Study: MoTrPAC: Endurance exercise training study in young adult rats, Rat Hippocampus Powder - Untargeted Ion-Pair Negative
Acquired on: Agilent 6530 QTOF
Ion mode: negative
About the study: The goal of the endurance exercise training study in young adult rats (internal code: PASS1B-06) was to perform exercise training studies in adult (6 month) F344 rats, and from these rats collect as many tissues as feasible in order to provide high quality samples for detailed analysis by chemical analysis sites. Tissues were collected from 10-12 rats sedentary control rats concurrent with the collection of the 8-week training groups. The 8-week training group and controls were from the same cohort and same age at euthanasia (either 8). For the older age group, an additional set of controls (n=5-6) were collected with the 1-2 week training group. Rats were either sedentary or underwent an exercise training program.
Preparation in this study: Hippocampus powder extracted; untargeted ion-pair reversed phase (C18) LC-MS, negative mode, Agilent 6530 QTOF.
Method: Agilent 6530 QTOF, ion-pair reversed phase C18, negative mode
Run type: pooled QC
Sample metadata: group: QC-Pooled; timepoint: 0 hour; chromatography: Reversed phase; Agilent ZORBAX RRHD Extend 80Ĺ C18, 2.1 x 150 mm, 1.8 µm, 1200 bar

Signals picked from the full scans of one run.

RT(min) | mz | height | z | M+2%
0.18 | 550.888 | 1.1e3 | - | -
0.21 | 119.036 | 1.9e3 | - | -
0.21 | 592.944 | 1.2e3 | - | -
0.21 | 546.987 | 9.9e2 | - | -
0.23 | 805.983 | 3.3e3 | - | -
0.23 | 1079.941 | 3.0e3 | 1 | -
0.23 | 940.003 | 2.4e3 | - | -
0.23 | 1051.944 | 1.9e3 | - | -
0.23 | 632.951 | 9.4e2 | - | -
0.26 | 634.927 | 1.0e3 | - | -
0.28 | 381.012 | 1.0e3 | - | -
0.28 | 674.941 | 9.8e2 | - | -
0.41 | 698.936 | 9.9e2 | - | -
0.43 | 552.884 | 9.4e2 | - | -
0.48 | 710.885 | 9.1e2 | - | -
0.48 | 640.954 | 9.1e2 | - | -
0.51 | 540.972 | 1.2e3 | - | -
0.51 | 656.965 | 9.2e2 | - | -
0.53 | 616.922 | 1.3e3 | - | -
0.55 | 658.937 | 9.7e2 | - | -
0.56 | 734.903 | 9.8e2 | - | -
0.60 | 634.888 | 1.1e3 | - | -
0.65 | 440.970 | 9.0e2 | - | -
0.71 | 587.005 | 1.3e3 | - | -
0.75 | 558.965 | 1.1e3 | - | -
0.76 | 662.915 | 1.1e3 | - | -
0.78 | 618.919 | 1.1e3 | - | -
0.78 | 510.936 | 1.0e3 | - | -
0.79 | 694.906 | 1.0e3 | - | -
0.79 | 482.978 | 1.0e3 | - | -
0.81 | 692.919 | 1.1e3 | - | -
0.86 | 574.959 | 1.1e3 | - | -
0.89 | 698.942 | 1.1e3 | - | -
0.89 | 334.977 | 9.3e2 | - | -
0.91 | 614.920 | 9.5e2 | - | -
0.93 | 116.929 | 2.8e3 | - | -
0.94 | 680.961 | 1.0e3 | - | -
0.99 | 638.966 | 2.9e3 | - | -
1.01 | 562.984 | 4.1e3 | - | -
1.01 | 940.924 | 3.5e3 | - | -
1.01 | 816.946 | 3.2e3 | - | -
1.01 | 996.920 | 3.1e3 | - | -
1.01 | 847.972 | 1.9e3 | - | -
1.08 | 661.003 | 3.8e3 | - | -
1.08 | 464.040 | 3.5e3 | - | -
1.08 | 1136.948 | 3.0e3 | - | -
1.08 | 465.036 | 3.0e3 | - | -
1.08 | 970.929 | 2.7e3 | - | -
1.09 | 397.005 | 3.9e3 | - | -
1.09 | 1148.932 | 3.7e3 | 1 | -
1.09 | 447.063 | 3.3e3 | - | -
1.09 | 299.023 | 3.1e3 | - | -
1.09 | 159.001 | 2.9e3 | - | -
1.09 | 354.967 | 2.9e3 | - | -
1.09 | 486.038 | 2.3e3 | - | -
1.09 | 1144.948 | 1.9e3 | - | -
1.11 | 983.939 | 3.8e3 | 1 | -
1.11 | 1115.435 | 3.7e3 | 2 | -
1.11 | 1189.945 | 3.7e3 | - | -
1.11 | 254.984 | 3.6e3 | - | -
1.11 | 1108.008 | 3.1e3 | 1 | -
1.11 | 1155.441 | 3.1e3 | 1 | -
1.11 | 1147.451 | 2.8e3 | - | -
1.11 | 1033.431 | 2.8e3 | 2 | -
1.11 | 1044.978 | 2.7e3 | - | -
1.11 | 966.962 | 2.7e3 | 1 | -
1.11 | 1082.424 | 2.6e3 | 2 | -
1.11 | 536.957 | 2.6e3 | - | -
1.11 | 1173.432 | 2.6e3 | - | -
1.11 | 520.981 | 2.6e3 | - | -
1.11 | 1139.461 | 2.5e3 | - | -
1.11 | 1130.415 | 2.4e3 | - | -
1.11 | 941.929 | 2.4e3 | - | -
1.11 | 1017.453 | 2.4e3 | 2 | -
1.11 | 1057.454 | 2.3e3 | - | -
1.11 | 1159.938 | 2.3e3 | - | -
1.13 | 1015.950 | 4.2e3 | 1 | 78
1.13 | 928.889 | 4.1e3 | - | -
1.13 | 1123.970 | 4.0e3 | - | -
1.13 | 1048.966 | 3.9e3 | - | -
1.13 | 1129.914 | 3.8e3 | - | -
1.13 | 1131.409 | 3.6e3 | 2 | -
1.13 | 1048.896 | 3.4e3 | - | -
1.13 | 469.058 | 3.4e3 | - | -
1.13 | 1180.962 | 3.3e3 | - | -
1.13 | 1026.877 | 3.3e3 | - | -
1.13 | 1074.437 | 3.3e3 | - | -
1.13 | 1163.428 | 3.1e3 | 2 | -
1.13 | 1122.430 | 3.1e3 | 1 | -
1.13 | 1188.451 | 3.1e3 | - | -
1.13 | 701.051 | 3.0e3 | - | -
1.13 | 1039.915 | 3.0e3 | - | -
1.13 | 684.995 | 2.9e3 | - | -
1.13 | 1024.441 | 2.9e3 | 1 | -
1.13 | 934.943 | 2.9e3 | - | -
1.13 | 227.115 | 2.7e3 | - | -
1.13 | 1171.417 | 2.7e3 | - | -
1.13 | 1099.956 | 2.7e3 | - | -
1.13 | 1065.443 | 2.7e3 | - | -
1.13 | 519.985 | 2.6e3 | - | -
1.13 | 993.052 | 2.5e3 | - | -
1.13 | 783.058 | 2.4e3 | - | -
1.13 | 999.908 | 2.1e3 | - | -
1.13 | 999.971 | 2.0e3 | - | -
1.13 | 1082.968 | 1.9e3 | - | -
1.13 | 649.917 | 1.8e3 | - | -
1.14 | 1091.029 | 3.1e3 | - | -
1.14 | 1196.439 | 2.8e3 | 2 | -
1.14 | 979.012 | 2.4e3 | - | -
1.14 | 895.058 | 1.8e3 | - | -
1.14 | 1061.027 | 1.8e3 | - | -
1.14 | 963.047 | 1.5e3 | - | -
1.16 | 881.034 | 2.1e3 | - | -
1.23 | 544.080 | 2.9e3 | - | -
1.23 | 316.116 | 2.4e3 | - | -
1.23 | 528.106 | 2.3e3 | - | -
1.23 | 955.975 | 1.2e3 | - | -
1.24 | 271.004 | 3.3e3 | - | -
1.24 | 278.982 | 3.2e3 | - | -
1.24 | 794.109 | 2.6e3 | - | -
1.24 | 778.135 | 2.4e3 | - | -
1.24 | 669.095 | 2.2e3 | - | -
1.24 | 537.007 | 2.0e3 | - | -
1.26 | 507.143 | 4.3e3 | - | -
1.26 | 459.141 | 2.5e3 | - | -
1.26 | 596.162 | 2.3e3 | - | -
1.28 | 374.037 | 4.2e3 | - | -
1.28 | 364.093 | 2.3e3 | - | -
1.29 | 726.216 | 4.0e3 | - | -
1.29 | 432.130 | 2.6e3 | - | -
1.29 | 727.233 | 1.9e3 | - | -
1.29 | 438.149 | 1.5e3 | - | -
1.29 | 411.074 | 1.2e3 | - | -
1.29 | 901.318 | 1.2e3 | - | -
1.31 | 466.123 | 1.4e3 | - | -
1.31 | 664.302 | 1.4e3 | - | -
1.31 | 863.346 | 1.4e3 | - | -
1.31 | 1163.985 | 1.2e3 | - | -
1.31 | 1057.418 | 1.1e3 | - | -
1.31 | 988.355 | 1.1e3 | - | -
1.33 | 1073.394 | 4.2e3 | 1 | -
1.33 | 1047.548 | 4.2e3 | - | -
1.33 | 292.080 | 3.6e3 | - | -
1.33 | 407.201 | 2.1e3 | - | -
1.33 | 1193.615 | 2.0e3 | - | -
1.33 | 669.339 | 1.8e3 | - | -
1.33 | 669.203 | 1.6e3 | - | -
1.33 | 1125.484 | 1.2e3 | - | -
1.33 | 528.202 | 1.1e3 | - | -
1.33 | 476.186 | 1.0e3 | - | -
1.33 | 738.327 | 1.0e3 | - | -
1.34 | 589.263 | 2.5e3 | - | -
1.34 | 1079.450 | 2.3e3 | 1 | -
1.34 | 276.132 | 2.1e3 | - | -
1.34 | 277.059 | 1.6e3 | - | -
1.34 | 670.266 | 1.4e3 | - | -
1.34 | 226.039 | 1.3e3 | - | -
1.34 | 795.282 | 9.4e2 | - | -
1.36 | 464.248 | 2.3e3 | - | -
1.36 | 283.114 | 2.0e3 | - | -
1.36 | 664.213 | 1.6e3 | - | -
1.38 | 139.985 | 2.5e3 | - | -
1.38 | 1188.577 | 1.7e3 | - | -
1.41 | 543.171 | 2.7e3 | - | -
1.41 | 1050.318 | 2.7e3 | - | -
1.41 | 909.302 | 2.5e3 | 1 | -
1.41 | 684.189 | 2.2e3 | - | -
1.41 | 1051.949 | 1.2e3 | - | -
1.41 | 1092.368 | 1.1e3 | - | -
1.43 | 867.256 | 3.9e3 | - | -
1.43 | 919.250 | 3.7e3 | 1 | -
1.43 | 422.050 | 3.4e3 | - | -
1.43 | 1060.270 | 3.0e3 | 1 | -
1.43 | 694.139 | 2.9e3 | - | -
1.43 | 617.149 | 2.7e3 | - | -
1.43 | 553.121 | 2.5e3 | - | -
1.43 | 1008.274 | 2.2e3 | - | -
1.43 | 1149.290 | 1.2e3 | - | -
1.43 | 1102.316 | 1.2e3 | - | -
1.43 | 1046.224 | 1.2e3 | - | -
1.43 | 633.125 | 1.1e3 | - | -
1.43 | 566.163 | 1.1e3 | - | -
1.43 | 988.208 | 1.1e3 | - | -
1.43 | 1030.253 | 1.0e3 | 1 | -
1.43 | 961.298 | 9.5e2 | - | -
1.43 | 905.208 | 9.1e2 | - | -
1.44 | 1018.223 | 4.1e3 | 1 | -
1.44 | 835.158 | 2.8e3 | - | -
1.44 | 1040.205 | 2.7e3 | - | -
1.44 | 758.167 | 2.3e3 | 1 | -
1.44 | 899.185 | 2.3e3 | 1 | -
1.44 | 1159.242 | 2.0e3 | - | -
1.44 | 1181.222 | 1.9e3 | - | -
1.44 | 1056.173 | 1.8e3 | - | -
1.44 | 915.158 | 1.8e3 | - | -
1.44 | 774.139 | 1.7e3 | - | -
1.44 | 857.138 | 1.7e3 | - | -
1.44 | 1117.193 | 1.4e3 | - | -
1.44 | 873.108 | 1.4e3 | - | -
1.44 | 1139.174 | 1.4e3 | - | -
1.44 | 976.178 | 1.3e3 | - | -
1.44 | 242.080 | 1.3e3 | - | -
1.44 | 1082.249 | 1.1e3 | 1 | -
1.44 | 890.244 | 1.1e3 | - | -
1.44 | 1155.151 | 1.0e3 | - | -
1.46 | 982.992 | 2.1e3 | - | -
1.46 | 789.184 | 1.8e3 | - | -
1.46 | 1014.129 | 1.5e3 | - | -
1.46 | 1197.192 | 1.3e3 | - | -
1.46 | 998.155 | 1.3e3 | 1 | -
1.46 | 941.232 | 1.2e3 | - | -
1.46 | 1062.185 | 1.2e3 | - | -
1.46 | 1098.217 | 1.1e3 | - | -
1.46 | 1020.141 | 1.1e3 | - | -
1.46 | 921.168 | 9.0e2 | - | -
1.48 | 746.135 | 4.2e3 | - | -
1.48 | 303.013 | 4.0e3 | - | -
1.48 | 506.144 | 2.5e3 | - | -
1.48 | 810.164 | 1.8e3 | - | -
1.48 | 486.080 | 1.7e3 | - | -
1.48 | 802.057 | 1.3e3 | - | -
1.48 | 1036.111 | 1.3e3 | - | -
1.48 | 689.209 | 1.2e3 | - | -
1.48 | 895.094 | 9.1e2 | - | -
1.49 | 925.106 | 3.1e3 | - | -
1.49 | 830.228 | 1.8e3 | - | -
1.49 | 806.069 | 1.8e3 | - | -
1.49 | 982.022 | 1.5e3 | - | -
1.49 | 669.145 | 1.4e3 | - | -
1.49 | 174.041 | 1.1e3 | - | -
1.49 | 649.081 | 1.1e3 | - | -
1.49 | 1104.077 | 1.0e3 | 1 | -
1.49 | 973.165 | 1.0e3 | - | -
1.49 | 1030.172 | 1.0e3 | - | -
1.49 | 1007.116 | 9.0e2 | - | -
1.49 | 1042.049 | 9.0e2 | - | -
1.51 | 647.163 | 3.9e3 | 1 | -
1.51 | 1066.125 | 3.1e3 | 1 | -
1.51 | 947.089 | 2.5e3 | 1 | 24
1.51 | 1072.137 | 2.3e3 | - | -
1.51 | 1112.266 | 2.2e3 | 1 | -
1.51 | 971.247 | 1.9e3 | - | -
1.51 | 965.059 | 1.5e3 | - | -
1.51 | 826.136 | 1.3e3 | - | -
1.51 | 943.074 | 1.3e3 | 1 | 67
1.51 | 1009.107 | 1.2e3 | 1 | -
1.51 | 993.230 | 9.8e2 | - | -
1.51 | 1126.140 | 9.1e2 | - | -
1.53 | 1092.204 | 3.4e3 | 1 | -
1.53 | 951.182 | 2.6e3 | 1 | 17
1.53 | 1108.171 | 2.0e3 | - | -
1.53 | 1150.126 | 1.5e3 | - | -
1.53 | 1114.181 | 1.5e3 | 1 | -
1.53 | 967.154 | 1.5e3 | 1 | -
1.53 | 1134.247 | 1.2e3 | - | -
1.53 | 1148.126 | 1.1e3 | - | -
1.53 | 1084.084 | 1.0e3 | - | -
1.53 | 848.115 | 9.5e2 | - | -
1.54 | 627.098 | 4.0e3 | 1 | -
1.54 | 239.938 | 3.0e3 | - | -
1.54 | 606.119 | 2.8e3 | - | -
1.54 | 643.070 | 2.6e3 | 1 | -
1.54 | 1130.153 | 1.2e3 | 1 | -
1.54 | 989.135 | 1.2e3 | - | -
1.56 | 78.960 | 3.9e3 | - | -
1.56 | 867.089 | 3.6e3 | 1 | -
1.56 | 1008.108 | 3.3e3 | - | -
1.56 | 784.089 | 3.2e3 | - | -
1.56 | 1084.096 | 1.2e3 | - | -
1.56 | 1126.057 | 9.3e2 | - | -
1.58 | 1149.126 | 3.7e3 | - | -
1.58 | 1127.144 | 3.0e3 | 1 | 27
1.58 | 742.040 | 3.0e3 | 1 | -
1.58 | 883.060 | 2.9e3 | - | -
1.58 | 1165.096 | 2.5e3 | 1 | -
1.58 | 764.024 | 2.4e3 | - | -
1.58 | 1088.108 | 2.3e3 | 1 | 31
1.58 | 1171.109 | 2.0e3 | 1 | -
1.58 | 563.070 | 2.0e3 | - | -
1.58 | 790.097 | 1.7e3 | - | -
1.58 | 318.988 | 1.7e3 | - | -
1.58 | 1106.077 | 1.4e3 | 1 | -
1.58 | 923.011 | 1.4e3 | - | -
1.58 | 781.990 | 1.3e3 | - | -
1.58 | 1090.020 | 1.2e3 | - | -
1.58 | 953.101 | 1.0e3 | - | -
1.58 | 1123.963 | 9.2e2 | - | -
1.58 | 926.108 | 9.1e2 | - | -
1.59 | 986.126 | 3.7e3 | 1 | -
1.59 | 726.070 | 3.2e3 | - | -
1.59 | 1187.080 | 2.4e3 | 1 | 26
1.59 | 905.043 | 2.4e3 | - | -
1.59 | 931.119 | 2.1e3 | 1 | -
1.59 | 901.027 | 1.3e3 | - | -
1.59 | 607.119 | 9.6e2 | - | -
1.61 | 585.051 | 3.0e3 | - | -
1.61 | 601.021 | 2.8e3 | - | -
1.61 | 1024.076 | 2.2e3 | 1 | -
1.61 | 748.052 | 2.1e3 | - | -
1.61 | 481.987 | 1.5e3 | - | -
1.61 | 1064.029 | 1.5e3 | - | -
1.61 | 1110.088 | 1.4e3 | - | -
1.61 | 911.054 | 1.2e3 | - | -
1.61 | 1128.061 | 1.1e3 | - | -
1.61 | 1086.013 | 9.3e2 | - | -
1.63 | 1030.089 | 2.0e3 | - | -
1.63 | 889.071 | 1.8e3 | 1 | -
1.63 | 1062.028 | 1.4e3 | - | -
1.63 | 59.015 | 9.1e2 | - | -
1.64 | 460.004 | 3.0e3 | - | -
1.64 | 1046.060 | 2.3e3 | - | -
1.64 | 607.032 | 2.2e3 | 1 | -
1.64 | 623.003 | 2.1e3 | 1 | -
1.64 | 786.005 | 1.5e3 | - | -
1.64 | 1052.072 | 1.1e3 | 1 | -
1.66 | 466.015 | 1.9e3 | - | -
1.66 | 969.070 | 1.5e3 | - | -
1.66 | 1193.091 | 1.5e3 | - | -
1.66 | 1068.041 | 1.5e3 | - | -
1.66 | 644.987 | 1.1e3 | - | -
1.66 | 770.035 | 1.1e3 | - | -
1.66 | 987.033 | 9.9e2 | - | -
1.68 | 383.099 | 2.4e3 | - | -
1.68 | 942.993 | 1.3e3 | - | -
1.68 | 1084.012 | 1.1e3 | - | -
1.68 | 1090.029 | 9.6e2 | - | -
1.68 | 400.985 | 9.0e2 | - | -
1.68 | 384.081 | 9.0e2 | - | -
1.69 | 982.996 | 1.7e3 | - | -
1.69 | 927.024 | 1.5e3 | - | -
1.69 | 807.986 | 1.2e3 | - | -
1.69 | 964.974 | 1.0e3 | - | -
1.69 | 792.013 | 9.4e2 | - | -
1.74 | 111.020 | 2.6e3 | - | -
1.74 | 243.063 | 2.2e3 | - | -
1.76 | 117.930 | 2.0e3 | - | -
1.76 | 148.044 | 1.8e3 | - | -
1.76 | 194.907 | 1.5e3 | - | -
1.76 | 1033.988 | 1.2e3 | - | -
1.78 | 239.072 | 1.1e3 | - | -
1.79 | 491.017 | 1.2e3 | - | -
1.79 | 653.018 | 1.0e3 | - | -
1.79 | 477.066 | 1.0e3 | - | -
1.79 | 375.134 | 9.5e2 | - | -
1.81 | 319.077 | 2.0e3 | - | -
1.81 | 114.935 | 1.3e3 | - | -
1.81 | 646.002 | 1.1e3 | - | -
1.81 | 1041.034 | 9.7e2 | - | -
1.81 | 483.988 | 9.4e2 | - | -
1.83 | 233.021 | 1.1e3 | - | -
1.83 | 306.035 | 9.8e2 | - | -
1.83 | 559.070 | 9.7e2 | - | -
1.84 | 230.047 | 2.0e3 | - | -
1.84 | 470.041 | 1.4e3 | - | -
1.84 | 464.022 | 1.1e3 | - | -
1.84 | 552.042 | 9.9e2 | - | -
1.86 | 638.973 | 1.2e3 | - | -
1.88 | 141.017 | 2.5e3 | - | -
1.88 | 143.992 | 1.9e3 | - | -
1.88 | 480.986 | 1.7e3 | - | -
1.88 | 388.037 | 1.1e3 | - | -
1.88 | 469.036 | 1.0e3 | - | -
1.89 | 130.945 | 2.3e3 | - | -
1.89 | 1038.935 | 1.6e3 | 1 | -
1.89 | 474.969 | 1.4e3 | - | -
1.89 | 381.009 | 1.3e3 | - | -
1.89 | 620.997 | 1.1e3 | - | -
1.91 | 570.011 | 9.6e2 | - | -
1.93 | 374.995 | 1.1e3 | - | -
1.93 | 562.988 | 9.9e2 | - | -
1.94 | 556.971 | 1.4e3 | 1 | -
1.94 | 590.943 | 1.1e3 | - | -
1.94 | 674.938 | 1.1e3 | - | -
1.96 | 479.008 | 1.4e3 | - | -
1.96 | 957.967 | 1.0e3 | - | -
1.96 | 592.935 | 1.0e3 | - | -
1.98 | 754.949 | 9.7e2 | - | -
1.98 | 545.023 | 9.6e2 | - | -
1.98 | 549.019 | 9.6e2 | - | -
1.98 | 492.957 | 9.3e2 | - | -
1.98 | 656.968 | 9.2e2 | - | -
1.99 | 397.007 | 3.1e3 | - | -
1.99 | 293.052 | 3.1e3 | - | -
1.99 | 567.003 | 1.3e3 | - | -
1.99 | 321.019 | 1.3e3 | - | -
1.99 | 496.979 | 1.1e3 | - | -
2.01 | 217.004 | 2.0e3 | - | -
2.01 | 490.962 | 1.7e3 | - | -
2.01 | 414.979 | 1.2e3 | - | -
2.01 | 554.992 | 1.1e3 | - | -
2.03 | 234.958 | 3.5e3 | - | -
2.03 | 451.040 | 1.9e3 | - | -
2.03 | 533.042 | 1.9e3 | - | -
2.03 | 408.960 | 1.1e3 | - | -
2.03 | 250.972 | 1.1e3 | - | -
2.03 | 315.002 | 1.1e3 | - | -
2.04 | 220.009 | 1.6e3 | - | -
2.08 | 982.992 | 1.2e3 | - | -
2.11 | 1079.944 | 9.2e2 | - | -
2.13 | 309.046 | 9.5e2 | - | -
